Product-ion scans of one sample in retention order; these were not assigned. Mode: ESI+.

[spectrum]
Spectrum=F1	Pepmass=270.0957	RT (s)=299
# m/z	abundance
105.0669	7
107.0918	9
108.9583	9
135.1209	9
145.0967	7
167.0837	6
183.1118	9
184.1099	7
195.0949	7
211.0563	9
213.0729	21
222.0498	7
224.0660	10
228.0846	7
230.2027	9
237.0687	25
238.1886	10
239.0871	7
241.1258	9
242.0869	7
251.1977	13
252.0941	47
253.0889	22
254.0900	11
255.1027	8
267.1006	10
268.1106	100
268.1820	17

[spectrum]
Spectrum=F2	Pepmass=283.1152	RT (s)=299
# m/z	abundance
104.9396	11
163.1107	7
226.1411	11
243.1094	7
243.1653	10
253.0934	8
254.0955	48
255.1017	14
264.0750	13
266.0783	20
267.1080	8
268.0349	11
268.0934	9
280.1054	14
281.1134	100
281.1794	9

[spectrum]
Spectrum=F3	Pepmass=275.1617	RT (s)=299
# m/z	abundance
105.0680	35
128.0511	20
129.0753	15
182.1038	12
189.0732	19
195.0668	19
199.1081	13
225.0736	31
246.8135	18
258.0486	100
259.0580	36
260.0657	67
261.0667	14
262.0773	25
273.1453	30
275.1622	34

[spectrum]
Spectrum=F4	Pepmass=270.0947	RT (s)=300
# m/z	abundance
105.0722	5
107.0856	6
125.0550	6
165.0645	4
169.0493	5
175.1131	8
198.0463	6
211.0688	5
213.0786	5
222.0444	4
224.0642	10
236.0593	7
237.0771	15
239.0893	5
242.0988	6
245.0956	6
251.0787	9
252.0855	12
253.0869	8
254.0275	6
254.0943	13
254.1209	6
255.1231	5
256.0958	7
267.1022	9
268.1118	100
268.1818	5
270.0921	64

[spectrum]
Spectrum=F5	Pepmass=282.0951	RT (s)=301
# m/z	abundance
90.0382	3
105.0710	2
121.0665	3
141.0287	3
165.0845	3
191.0762	3
197.0841	3
201.0685	2
208.0649	3
215.1000	3
219.1714	5
224.0492	3
233.1071	3
243.1711	3
249.0533	3
249.0734	5
252.0967	4
254.0954	26
255.1007	4
263.0798	10
264.0740	4
267.1045	4
268.0345	3
268.1046	4
268.1668	3
278.0953	5
280.1118	49
282.0918	100

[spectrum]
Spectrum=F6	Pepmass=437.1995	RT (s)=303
# m/z	abundance
105.0703	78
107.0505	88
114.0314	83
118.0936	91
127.1052	100
143.0471	84
166.0416	88
171.1014	83
175.1466	70
185.1561	77
194.0900	88
226.1678	87
253.1135	58
270.1079	65
303.1098	62
322.1817	64
353.1779	74
361.8294	87
434.1691	55
435.1626	57
435.2245	77

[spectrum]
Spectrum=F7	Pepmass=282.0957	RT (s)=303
# m/z	abundance
132.9658	8
161.0315	9
179.1076	8
232.1233	7
251.0849	8
252.0952	8
253.0990	10
254.0961	40
255.1112	6
263.0837	31
264.0778	15
266.1040	7
267.1749	7
268.0343	9
278.0950	6
279.1013	10
280.1119	100

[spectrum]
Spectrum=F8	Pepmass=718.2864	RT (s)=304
# m/z	abundance
292.1194	6
304.0685	5
304.1115	20
305.1078	4
305.1788	6
306.1246	7
357.1950	10
437.1928	100
438.1968	34
439.1954	17
714.3412	6

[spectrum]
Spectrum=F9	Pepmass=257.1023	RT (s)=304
# m/z	abundance
103.0736	6
105.0697	7
138.0490	7
161.0140	6
170.9727	6
173.1326	6
182.1093	8
199.0703	6
211.0585	28
212.0661	8
212.1508	7
213.0715	8
213.1005	8
214.0619	7
214.1268	6
225.0740	60
226.0747	17
227.0728	15
230.0941	10
237.1584	6
239.0915	25
240.0958	100
241.0970	24
242.0941	11
245.0802	7
255.0930	19
255.1760	17
257.0995	58

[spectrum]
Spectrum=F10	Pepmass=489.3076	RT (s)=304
# m/z	abundance
240.0985	8
270.0905	5
321.2439	7
341.1606	8
353.2342	7
369.2268	6
384.2132	7
452.2711	8
487.3221	33
489.3028	100

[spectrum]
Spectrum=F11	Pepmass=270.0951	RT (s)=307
# m/z	abundance
93.0657	4
145.1012	6
155.1083	5
156.0609	5
159.1188	6
160.0890	4
177.0905	7
199.0560	4
213.0751	6
215.2047	5
222.9313	4
223.1363	5
224.0642	5
226.0744	6
237.0727	10
239.0890	8
242.0802	4
244.1017	6
245.0916	5
251.0823	7
252.0820	17
253.0889	10
254.1123	13
256.1081	4
267.1060	5
268.0820	6
268.1113	38
270.0917	100

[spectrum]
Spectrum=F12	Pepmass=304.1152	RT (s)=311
# m/z	abundance
96.0538	7
98.9840	7
106.0653	9
119.0859	9
130.0666	7
135.0790	7
153.1187	7
160.0819	8
163.0572	7
182.1096	11
212.2384	6
215.0853	5
244.0844	9
252.9852	6
268.2947	9
271.0485	6
273.0828	6
284.0641	16
285.0696	40
285.2231	7
286.0714	19
286.1160	7
287.0728	8
288.0701	7
291.1115	8
302.0738	16
302.1326	6
304.1131	100

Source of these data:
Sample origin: Cyanobacteria
Acquired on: maXis
Preparation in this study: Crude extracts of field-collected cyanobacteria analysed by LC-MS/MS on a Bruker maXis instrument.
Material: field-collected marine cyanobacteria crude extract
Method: maXis LC-MS/MS
Dataset: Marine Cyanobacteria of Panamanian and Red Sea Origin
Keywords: cyanobacteria
Accession: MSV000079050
